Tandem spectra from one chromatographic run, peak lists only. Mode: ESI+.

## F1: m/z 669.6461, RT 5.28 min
m/z 157.107 886 / 173.137 806 / 181.124 838 / 219.037 709 / 231.057 757 / 233.158 966 / 269.044 789 / 313.155 902 / 320.226 693 / 418.906 854 / 480.199 806 / 493.701 693 / 503.253 757 / 595.364 725 / 611.406 757 / 620.290 757 / 666.296 854 / 667.478 999

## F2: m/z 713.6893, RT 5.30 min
m/z 156.090 609 / 161.042 620 / 181.115 770 / 231.084 563 / 246.097 574 / 355.181 574 / 368.156 597 / 382.206 712 / 403.652 735 / 462.245 999 / 480.233 747 / 491.192 655 / 552.140 597 / 606.740 643 / 619.403 620 / 690.070 655 / 711.296 701 / 711.381 793

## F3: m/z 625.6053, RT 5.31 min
m/z 141.069 655 / 173.024 505 / 177.028 505 / 181.125 623 / 198.144 666 / 209.121 516 / 225.068 516 / 253.041 516 / 360.129 472 / 371.236 516 / 391.192 634 / 396.063 999 / 402.134 526 / 519.092 483 / 523.536 612 / 594.073 569 / 623.294 881 / 623.334 666

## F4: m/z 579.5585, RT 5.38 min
m/z 70.982 116 / 133.090 109 / 177.110 124 / 190.080 113 / 198.060 124 / 199.089 122 / 200.097 120 / 221.174 109 / 279.191 242 / 301.175 999 / 302.178 336 / 321.132 201 / 341.168 111 / 498.154 111 / 498.856 113 / 518.227 166 / 548.341 113 / 562.330 220

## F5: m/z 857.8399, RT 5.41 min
m/z 242.846 17 / 301.174 999 / 302.129 19 / 302.177 314 / 303.178 65 / 341.124 18 / 343.111 21 / 353.012 19 / 360.121 20 / 422.276 18 / 551.353 20 / 575.329 17 / 576.364 17 / 579.358 98 / 580.353 35 / 599.314 28 / 600.299 27 / 854.530 17

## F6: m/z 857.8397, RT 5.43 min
m/z 190.898 15 / 222.090 15 / 290.762 17 / 301.174 999 / 302.176 247 / 303.179 38 / 343.126 26 / 361.110 33 / 462.233 23 / 551.362 21 / 577.338 22 / 578.391 15 / 579.355 83 / 580.363 34 / 584.350 16 / 599.335 17 / 603.299 16 / 853.523 19

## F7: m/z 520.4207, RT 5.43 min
m/z 123.119 222 / 167.002 199 / 178.110 226 / 185.017 280 / 192.099 379 / 196.107 211 / 263.123 356 / 263.217 502 / 264.215 306 / 309.913 199 / 313.167 207 / 394.103 322 / 414.289 329 / 486.315 394 / 492.252 245 / 502.254 195 / 505.284 191 / 518.228 999

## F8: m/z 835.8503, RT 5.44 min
m/z 301.174 999 / 302.176 169 / 303.179 24 / 578.382 13 / 579.360 759 / 580.362 209 / 581.362 55

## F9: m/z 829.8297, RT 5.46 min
m/z 215.020 25 / 295.165 47 / 301.171 457 / 315.102 38 / 434.255 33 / 520.236 27 / 542.134 23 / 569.334 26 / 572.149 23 / 572.330 28 / 573.344 999 / 574.345 365 / 575.345 63 / 576.356 32 / 577.334 36 / 579.362 219 / 580.352 33 / 657.792 26

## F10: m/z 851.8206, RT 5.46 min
m/z 295.160 152 / 296.159 84 / 301.173 999 / 301.222 84 / 302.178 152 / 317.149 290 / 342.979 87 / 343.122 170 / 495.250 91 / 524.288 94 / 526.153 75 / 551.351 112 / 573.343 785 / 574.346 315 / 575.341 87 / 579.358 152 / 597.187 82 / 848.512 88

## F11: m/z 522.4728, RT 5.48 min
m/z 149.092 73 / 162.128 67 / 261.181 91 / 263.219 63 / 381.723 91 / 442.286 216 / 446.321 65 / 450.277 101 / 451.272 74 / 468.303 97 / 480.276 80 / 486.320 87 / 487.319 63 / 504.279 199 / 505.289 73 / 506.280 75 / 519.223 75 / 520.244 999

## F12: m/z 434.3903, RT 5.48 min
m/z 147.086 599 / 181.006 652 / 194.046 573 / 237.223 826 / 239.093 639 / 266.147 573 / 267.060 652 / 279.211 626 / 295.164 639 / 313.166 892 / 322.110 746 / 329.227 680 / 339.348 680 / 348.229 613 / 375.193 599 / 406.211 999 / 431.251 706 / 432.279 746

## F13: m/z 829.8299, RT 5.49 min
m/z 179.092 38 / 240.215 42 / 301.174 404 / 301.802 37 / 315.187 45 / 361.237 54 / 492.244 193 / 493.254 45 / 494.244 66 / 556.326 38 / 573.344 999 / 574.347 469 / 575.349 112 / 576.358 37 / 577.340 65 / 579.358 284 / 591.351 37 / 827.412 46

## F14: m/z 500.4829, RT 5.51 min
m/z 131.085 333 / 165.005 306 / 177.092 360 / 179.140 336 / 208.134 317 / 213.067 612 / 215.064 406 / 242.282 306 / 244.110 420 / 358.685 295 / 450.276 799 / 452.276 476 / 466.232 330 / 468.287 999 / 469.293 319 / 470.283 384 / 482.304 555 / 483.304 303

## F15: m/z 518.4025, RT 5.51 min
m/z 109.103 211 / 149.066 231 / 159.078 278 / 225.018 288 / 261.182 308 / 266.154 205 / 280.199 292 / 292.223 228 / 391.114 218 / 432.227 211 / 442.289 228 / 482.308 245 / 484.188 999 / 485.201 231 / 486.186 268 / 486.325 456 / 500.309 211 / 504.292 375

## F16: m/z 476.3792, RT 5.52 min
m/z 221.116 290 / 279.191 999 / 280.194 326 / 441.236 585 / 442.238 656 / 448.219 295 / 474.234 317 / 474.282 462

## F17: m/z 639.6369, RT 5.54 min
m/z 171.108 81 / 173.129 74 / 279.171 71 / 281.106 71 / 295.153 74 / 301.173 468 / 302.176 144 / 312.254 71 / 361.234 999 / 362.237 187 / 366.692 78 / 366.719 81 / 375.705 86 / 383.210 118 / 434.207 77 / 443.725 84 / 573.361 76 / 582.191 71

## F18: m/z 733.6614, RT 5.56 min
m/z 277.173 329 / 289.175 999 / 290.183 323 / 291.164 354 / 307.185 583 / 361.230 341 / 375.212 317 / 400.171 310 / 405.221 360 / 407.231 310 / 425.239 310 / 438.413 348 / 457.171 323 / 476.218 416 / 478.201 360 / 479.266 397 / 528.736 335 / 731.408 403

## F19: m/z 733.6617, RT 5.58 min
m/z 181.119 212 / 187.115 212 / 189.056 240 / 223.028 198 / 223.160 180 / 289.179 999 / 290.183 300 / 307.186 918 / 351.175 258 / 361.230 289 / 389.220 360 / 405.223 593 / 477.201 219 / 504.683 194 / 549.259 237 / 665.548 184 / 715.394 191 / 730.369 219

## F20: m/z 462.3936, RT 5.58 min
m/z 169.064 619 / 172.078 704 / 204.040 675 / 231.179 619 / 237.203 647 / 263.143 633 / 283.085 689 / 283.209 633 / 286.049 704 / 315.116 605 / 330.174 605 / 365.200 633 / 404.217 661 / 431.289 675 / 432.283 619 / 434.213 999 / 459.323 689 / 460.217 788

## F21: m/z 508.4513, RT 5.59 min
m/z 160.019 378 / 165.098 408 / 206.114 343 / 232.002 432 / 233.140 307 / 233.171 390 / 275.120 390 / 279.191 473 / 366.697 999 / 367.198 780 / 367.226 497 / 367.702 526 / 368.698 337 / 370.206 343 / 428.274 319 / 429.264 372 / 472.300 402 / 506.253 632

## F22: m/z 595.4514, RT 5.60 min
m/z 131.081 213 / 207.176 221 / 209.093 192 / 227.127 196 / 236.100 188 / 276.042 225 / 279.187 328 / 343.224 999 / 356.665 225 / 367.246 180 / 383.234 225 / 404.222 205 / 457.751 209 / 470.237 180 / 528.106 237 / 551.428 184 / 563.328 180 / 590.260 221

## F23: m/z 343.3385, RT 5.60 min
m/z 170.054 236 / 201.176 236 / 216.101 279 / 226.004 201 / 226.118 192 / 234.065 214 / 244.213 218 / 263.127 257 / 265.153 214 / 281.143 314 / 284.174 218 / 295.152 423 / 299.158 366 / 304.189 201 / 313.170 423 / 315.166 249 / 325.213 999 / 341.208 284

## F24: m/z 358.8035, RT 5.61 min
m/z 144.958 35 / 179.076 34 / 200.071 37 / 201.100 38 / 211.101 39 / 227.124 105 / 228.122 46 / 233.098 38 / 233.907 39 / 236.982 35 / 245.019 41 / 249.114 63 / 264.019 42 / 279.193 999 / 280.191 231 / 295.103 43 / 329.137 36 / 346.249 35

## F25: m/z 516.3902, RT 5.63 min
m/z 109.095 112 / 207.177 86 / 208.142 102 / 213.074 86 / 225.022 240 / 258.277 91 / 260.996 741 / 261.994 94 / 262.993 258 / 263.993 167 / 278.022 193 / 450.234 96 / 466.272 96 / 484.190 999 / 485.191 418 / 486.189 415 / 487.191 90 / 514.219 105

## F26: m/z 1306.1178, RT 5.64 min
m/z 301.170 56 / 363.014 28 / 547.235 32 / 547.696 28 / 576.348 31 / 595.256 129 / 596.245 57 / 669.070 30 / 733.242 38 / 733.279 32 / 733.415 999 / 733.517 59 / 733.765 42 / 734.413 460 / 734.566 33 / 735.418 160 / 762.715 28 / 921.528 32

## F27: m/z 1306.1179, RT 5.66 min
m/z 301.165 54 / 415.071 43 / 506.850 43 / 522.256 43 / 579.360 44 / 595.252 184 / 596.238 58 / 597.241 82 / 673.943 43 / 729.397 48 / 730.398 58 / 732.412 62 / 733.411 999 / 734.417 462 / 735.418 117 / 736.445 49 / 857.571 47 / 873.500 54

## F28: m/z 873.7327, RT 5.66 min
m/z 295.164 86 / 301.174 999 / 302.176 228 / 303.192 103 / 324.142 62 / 445.083 81 / 476.218 120 / 477.216 98 / 478.210 87 / 535.199 64 / 538.200 89 / 551.375 64 / 595.249 340 / 596.256 116 / 598.254 70 / 615.380 126 / 621.350 75 / 869.412 71

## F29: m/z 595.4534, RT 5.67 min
m/z 235.097 577 / 509.176 813 / 510.180 460 / 592.244 936 / 592.742 918 / 593.246 999

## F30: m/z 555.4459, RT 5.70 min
m/z 109.099 25 / 157.110 29 / 263.131 31 / 281.143 34 / 282.149 40 / 295.156 25 / 296.162 34 / 297.165 39 / 298.221 27 / 301.174 999 / 302.177 110 / 450.280 33 / 489.252 30 / 552.261 34 / 552.365 60 / 552.766 26 / 553.260 30 / 553.369 49

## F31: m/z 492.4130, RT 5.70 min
m/z 131.044 23 / 147.040 22 / 164.109 21 / 166.043 25 / 178.084 25 / 201.083 22 / 204.063 21 / 237.168 22 / 308.047 23 / 407.019 25 / 412.236 23 / 418.204 21 / 421.222 29 / 422.228 26 / 423.222 21 / 430.210 26 / 464.217 23 / 490.233 999

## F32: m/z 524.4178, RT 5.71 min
m/z 138.059 112 / 146.106 152 / 165.111 141 / 237.074 112 / 263.115 112 / 293.229 137 / 380.710 123 / 381.685 116 / 396.728 132 / 406.209 114 / 426.217 118 / 498.174 121 / 504.277 141 / 506.289 196 / 521.248 187 / 521.280 207 / 522.291 999 / 522.392 118

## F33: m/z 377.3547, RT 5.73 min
m/z 111.049 93 / 124.091 108 / 169.098 108 / 184.109 110 / 188.979 95 / 199.068 97 / 202.015 97 / 225.117 95 / 248.125 106 / 256.098 106 / 273.183 93 / 279.192 999 / 280.196 380 / 281.143 127 / 295.164 106 / 301.146 103 / 301.176 224 / 375.205 97

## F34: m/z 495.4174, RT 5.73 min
m/z 123.887 53 / 124.111 42 / 134.073 43 / 164.103 61 / 169.043 40 / 192.096 43 / 221.134 41 / 226.064 40 / 278.208 40 / 307.080 40 / 313.175 49 / 431.322 40 / 465.276 42 / 466.270 75 / 478.223 39 / 492.246 999 / 493.247 243 / 493.317 183

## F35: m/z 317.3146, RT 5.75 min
m/z 109.097 436 / 142.069 456 / 161.012 388 / 177.124 601 / 203.165 446 / 216.074 524 / 225.000 407 / 239.189 446 / 249.107 388 / 267.204 417 / 269.144 398 / 276.072 407 / 287.090 417 / 295.150 398 / 297.253 407 / 301.177 398 / 313.670 543 / 315.226 999

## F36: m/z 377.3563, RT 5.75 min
m/z 113.979 265 / 121.025 259 / 121.106 281 / 176.942 270 / 227.050 281 / 233.050 265 / 237.129 373 / 251.103 265 / 258.129 302 / 264.136 286 / 279.191 999 / 280.140 286 / 280.199 734 / 301.175 421 / 309.102 318 / 311.819 265 / 313.167 313 / 334.160 265

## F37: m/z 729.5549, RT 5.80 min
m/z 159.078 632 / 199.064 367 / 217.082 432 / 235.094 586 / 248.136 703 / 301.176 509 / 321.171 432 / 437.244 406 / 438.281 406 / 459.158 567 / 527.219 470 / 545.242 696 / 556.716 496 / 643.236 999 / 644.248 393 / 667.255 593 / 727.262 477 / 727.378 529

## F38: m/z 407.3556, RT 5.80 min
m/z 143.082 90 / 161.098 102 / 182.160 88 / 189.171 102 / 206.103 113 / 241.216 94 / 252.113 96 / 263.176 96 / 277.200 104 / 279.109 131 / 295.161 88 / 299.153 104 / 313.161 94 / 331.112 90 / 356.221 88 / 378.233 111 / 387.354 90 / 405.260 999

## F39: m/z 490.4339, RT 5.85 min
m/z 107.086 450 / 119.048 433 / 121.099 441 / 147.074 441 / 182.816 425 / 183.082 600 / 294.133 408 / 362.139 408 / 377.232 483 / 408.237 416 / 419.177 658 / 430.282 583 / 436.105 466 / 443.537 433 / 474.389 416 / 480.437 441 / 488.210 566 / 488.250 999

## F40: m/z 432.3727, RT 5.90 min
m/z 115.114 726 / 188.069 711 / 192.025 620 / 196.064 666 / 209.102 620 / 232.084 711 / 247.076 726 / 259.185 620 / 310.131 620 / 324.131 817 / 365.208 620 / 372.162 651 / 373.166 787 / 375.655 620 / 396.208 742 / 397.242 681 / 398.264 999 / 400.274 878

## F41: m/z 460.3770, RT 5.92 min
m/z 157.099 462 / 174.021 254 / 209.090 297 / 224.139 273 / 249.113 254 / 330.658 273 / 331.153 999 / 332.153 302 / 364.140 250 / 372.169 273 / 388.251 320 / 395.238 283 / 409.201 273 / 424.233 320 / 424.267 254 / 441.261 363 / 445.718 325 / 458.250 386

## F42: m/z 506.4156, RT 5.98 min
m/z 141.065 271 / 147.126 189 / 164.160 189 / 182.065 224 / 202.102 220 / 239.234 220 / 240.085 211 / 246.170 228 / 338.361 198 / 372.287 189 / 412.376 207 / 430.301 194 / 463.366 189 / 474.407 306 / 474.442 207 / 478.325 271 / 493.053 207 / 504.404 999

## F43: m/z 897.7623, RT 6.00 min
m/z 406.465 12 / 424.507 17 / 438.510 22 / 460.508 999 / 461.511 247 / 462.507 287 / 463.509 64 / 476.480 15

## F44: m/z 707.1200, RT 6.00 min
m/z 262.785 78 / 408.462 60 / 438.517 54 / 468.200 45 / 476.478 72 / 484.088 53 / 487.472 47 / 487.564 999 / 488.063 611 / 488.560 704 / 489.064 424 / 489.561 244 / 489.784 47 / 490.059 99 / 490.150 49 / 490.574 70 / 491.574 95 / 506.535 49

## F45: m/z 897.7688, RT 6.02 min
m/z 424.373 14 / 438.375 14 / 460.365 999 / 461.367 214 / 462.362 247 / 463.365 55 / 476.337 23

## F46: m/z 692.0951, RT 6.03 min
m/z 262.706 484 / 263.208 186 / 263.707 169 / 406.339 507 / 407.338 244 / 438.375 584 / 440.347 480 / 441.346 329 / 441.845 181 / 457.358 186 / 472.384 999 / 472.886 544 / 473.384 715 / 473.883 388 / 474.384 292 / 474.891 184 / 476.332 266 / 506.388 407

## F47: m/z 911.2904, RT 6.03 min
m/z 406.337 404 / 438.377 698 / 440.372 277 / 457.362 285 / 472.380 999 / 472.888 889 / 473.383 714 / 473.885 531 / 474.384 325 / 476.335 927 / 477.340 330 / 478.333 346 / 506.395 393 / 691.067 505 / 691.570 419 / 692.066 650 / 692.567 373 / 693.069 283

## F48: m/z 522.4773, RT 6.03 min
m/z 223.028 246 / 246.193 196 / 406.345 350 / 414.424 445 / 415.431 332 / 416.298 243 / 442.427 999 / 443.430 305 / 444.286 190 / 462.440 332 / 476.331 973 / 477.337 282 / 478.333 599 / 478.416 181 / 479.338 205 / 486.470 842 / 494.347 222 / 520.442 486

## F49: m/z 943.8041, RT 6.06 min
m/z 440.257 44 / 460.223 124 / 462.215 52 / 476.183 75 / 482.197 64 / 484.275 36 / 486.263 37 / 487.260 37 / 488.262 47 / 490.269 170 / 503.263 60 / 503.758 70 / 504.262 60 / 506.264 999 / 507.266 308 / 508.263 314 / 509.267 112 / 510.267 48

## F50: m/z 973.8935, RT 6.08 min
m/z 490.269 999 / 491.272 320 / 492.268 382 / 493.270 94 / 494.271 19 / 506.264 373 / 507.266 97 / 508.263 127 / 509.266 26

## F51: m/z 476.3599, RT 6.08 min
m/z 123.126 320 / 164.068 418 / 181.099 325 / 238.108 314 / 308.191 337 / 323.172 320 / 374.153 349 / 406.214 622 / 409.374 366 / 410.247 447 / 424.257 447 / 430.714 447 / 441.209 482 / 444.739 372 / 452.253 749 / 473.352 412 / 473.728 999 / 474.232 488

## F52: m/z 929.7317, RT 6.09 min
m/z 147.119 118 / 367.130 269 / 395.168 145 / 476.186 139 / 487.321 147 / 490.269 999 / 491.269 149 / 492.264 236 / 494.259 130 / 495.256 172 / 496.260 178 / 496.779 184 / 504.258 116 / 506.262 327 / 507.264 281 / 557.233 161 / 567.245 155 / 927.426 116

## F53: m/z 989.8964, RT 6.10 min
m/z 506.265 999 / 507.267 269 / 508.262 310 / 509.264 72 / 510.267 11

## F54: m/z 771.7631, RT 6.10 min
m/z 98.861 816 / 116.050 591 / 141.045 788 / 160.991 675 / 174.096 647 / 246.105 605 / 335.208 633 / 395.190 675 / 398.178 647 / 430.222 605 / 435.222 774 / 454.260 816 / 482.289 675 / 486.232 732 / 490.265 999 / 509.274 619 / 555.460 746 / 752.414 647

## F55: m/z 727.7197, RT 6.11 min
m/z 262.141 368 / 273.150 416 / 356.188 396 / 465.255 645 / 475.262 361 / 486.256 361 / 487.269 583 / 489.257 999 / 490.256 583 / 490.765 437 / 497.182 569 / 504.257 437 / 510.267 382 / 511.270 389 / 636.279 409 / 665.254 472 / 667.272 597 / 725.417 437

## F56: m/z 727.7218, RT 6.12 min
m/z 97.900 518 / 179.099 528 / 248.131 999 / 273.143 941 / 274.167 547 / 287.124 490 / 327.194 576 / 477.203 547 / 488.787 547 / 489.258 893 / 489.769 874 / 495.262 672 / 496.250 509 / 497.261 576 / 497.741 538 / 505.267 557 / 666.275 500 / 684.267 624

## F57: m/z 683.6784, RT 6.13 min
m/z 121.099 554 / 256.110 554 / 257.075 500 / 328.682 543 / 419.183 565 / 443.221 500 / 463.201 554 / 466.227 999 / 467.735 673 / 472.223 543 / 473.286 500 / 478.172 510 / 481.979 510 / 489.773 565 / 645.163 543 / 650.357 565 / 653.209 695 / 670.625 500

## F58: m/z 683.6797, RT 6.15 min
m/z 142.044 840 / 165.058 808 / 181.120 792 / 213.005 856 / 246.090 808 / 406.207 808 / 428.190 730 / 466.737 840 / 467.266 856 / 467.735 777 / 478.263 999 / 484.153 824 / 501.223 777 / 550.194 808 / 597.311 761 / 610.180 761 / 612.271 824 / 652.696 808

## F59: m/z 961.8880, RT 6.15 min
m/z 442.300 67 / 478.269 999 / 479.272 286 / 480.268 320 / 481.269 101 / 482.205 40 / 482.277 43 / 484.282 52 / 490.267 563 / 491.272 354 / 492.266 413 / 493.269 148 / 496.262 45 / 506.263 869 / 507.269 246 / 508.260 310 / 509.263 74 / 523.264 52

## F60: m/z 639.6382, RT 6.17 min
m/z 165.110 528 / 183.022 540 / 183.110 459 / 202.083 471 / 214.143 494 / 225.091 459 / 243.117 494 / 243.254 448 / 246.115 517 / 264.017 471 / 331.181 448 / 386.708 505 / 387.201 528 / 489.228 517 / 586.290 471 / 592.411 551 / 636.382 999 / 637.399 597

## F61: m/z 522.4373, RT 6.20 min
m/z 280.151 338 / 298.170 207 / 312.181 203 / 442.287 225 / 442.476 222 / 443.294 274 / 465.192 229 / 476.184 544 / 478.199 999 / 479.196 203 / 480.200 447 / 481.744 222 / 483.759 207 / 486.257 406 / 488.210 368 / 496.209 338 / 513.798 210 / 520.237 586

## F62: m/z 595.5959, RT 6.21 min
m/z 142.071 627 / 145.099 538 / 146.119 563 / 214.122 602 / 236.156 640 / 277.161 781 / 308.127 551 / 446.180 653 / 476.192 794 / 478.205 551 / 480.201 999 / 481.250 769 / 506.248 589 / 508.264 614 / 509.290 730 / 511.279 563 / 531.732 589 / 550.702 551

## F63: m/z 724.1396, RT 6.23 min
m/z 442.261 74 / 448.305 82 / 452.257 97 / 453.254 107 / 478.200 126 / 481.240 251 / 481.749 167 / 482.241 127 / 484.286 117 / 486.255 164 / 503.255 853 / 503.758 762 / 504.254 999 / 504.756 496 / 505.254 378 / 505.756 174 / 506.252 98 / 522.234 83

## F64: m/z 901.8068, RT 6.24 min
m/z 179.094 50 / 227.099 50 / 248.151 55 / 304.703 57 / 380.663 57 / 426.260 194 / 427.261 79 / 460.222 166 / 462.238 999 / 463.239 282 / 463.301 87 / 464.237 318 / 464.306 52 / 465.238 64 / 490.206 51 / 503.763 81 / 506.271 176 / 508.258 60

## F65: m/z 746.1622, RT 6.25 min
m/z 164.106 29 / 192.101 30 / 246.091 34 / 440.255 28 / 448.307 39 / 452.254 52 / 454.247 28 / 486.253 95 / 490.202 33 / 503.256 999 / 503.758 500 / 504.256 639 / 504.757 484 / 505.255 201 / 505.755 89 / 506.258 46 / 506.758 32 / 522.229 47

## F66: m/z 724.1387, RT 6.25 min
m/z 163.116 106 / 192.098 113 / 262.112 120 / 264.130 111 / 442.253 125 / 481.241 182 / 481.741 153 / 484.285 126 / 486.249 155 / 503.255 999 / 503.759 395 / 504.254 835 / 504.757 579 / 505.258 450 / 505.757 207 / 506.213 125 / 506.753 134 / 522.223 186

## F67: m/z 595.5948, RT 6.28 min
m/z 155.065 824 / 179.992 824 / 181.120 754 / 182.005 824 / 203.115 859 / 227.119 701 / 248.016 824 / 336.284 929 / 341.088 947 / 346.045 719 / 462.179 736 / 492.163 754 / 503.766 789 / 564.142 772 / 568.223 999 / 579.300 772 / 579.616 754 / 582.208 824

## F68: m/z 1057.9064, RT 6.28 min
m/z 468.194 19 / 486.249 111 / 487.254 58 / 490.242 23 / 506.262 999 / 507.265 238 / 508.260 311 / 509.262 103 / 510.259 22 / 522.225 23 / 524.222 34 / 543.232 13 / 568.234 42 / 569.239 40 / 570.229 123 / 571.235 52 / 574.249 33 / 575.251 16

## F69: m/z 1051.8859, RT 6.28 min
m/z 458.258 93 / 459.264 57 / 466.196 82 / 486.252 801 / 487.254 249 / 488.259 67 / 504.273 55 / 506.263 999 / 507.269 130 / 522.230 319 / 523.231 103 / 524.227 73 / 568.232 980 / 569.237 267 / 570.231 340 / 571.234 98 / 572.245 60 / 574.249 73

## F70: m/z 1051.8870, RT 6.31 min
m/z 458.257 86 / 466.203 95 / 486.252 863 / 487.252 290 / 488.258 91 / 504.211 60 / 504.255 67 / 506.262 999 / 507.265 167 / 508.262 52 / 522.227 170 / 523.231 83 / 524.228 94 / 568.234 986 / 569.238 272 / 570.234 378 / 571.233 80 / 574.249 77

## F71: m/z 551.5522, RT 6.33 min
m/z 138.095 358 / 171.061 335 / 186.090 301 / 220.107 323 / 223.042 295 / 223.102 295 / 235.021 255 / 271.145 255 / 325.893 250 / 465.244 363 / 479.271 272 / 484.285 312 / 503.261 312 / 504.249 431 / 504.754 267 / 526.040 329 / 548.202 999 / 549.204 607

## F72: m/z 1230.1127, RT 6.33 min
m/z 502.245 73 / 503.254 791 / 503.757 850 / 504.256 999 / 504.756 631 / 505.256 292 / 505.758 188 / 506.261 110 / 506.753 63 / 507.315 45 / 508.263 107 / 744.894 236 / 745.395 216 / 745.895 512 / 746.397 317 / 746.896 204 / 747.392 72 / 987.520 61

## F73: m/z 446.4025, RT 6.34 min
m/z 148.069 238 / 246.086 330 / 390.218 255 / 394.250 761 / 395.257 219 / 396.245 366 / 397.252 255 / 408.228 688 / 409.231 525 / 410.224 999 / 411.227 756 / 424.260 387 / 426.275 989 / 427.275 222 / 428.269 414 / 436.258 246 / 440.260 314 / 442.256 257

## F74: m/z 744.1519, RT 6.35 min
m/z 192.100 40 / 326.200 39 / 448.306 40 / 452.253 62 / 460.189 46 / 484.276 43 / 486.252 151 / 487.250 53 / 501.240 44 / 502.248 300 / 502.749 152 / 503.254 999 / 503.757 430 / 504.255 772 / 504.755 314 / 505.255 204 / 505.754 76 / 522.229 55

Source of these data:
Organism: Cyanobacteria
Acquired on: maXis
Preparation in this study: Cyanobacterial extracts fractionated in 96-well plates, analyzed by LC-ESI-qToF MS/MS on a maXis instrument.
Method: LC-ESI-qToF MS/MS, maXis
Project: Cyanobacteria
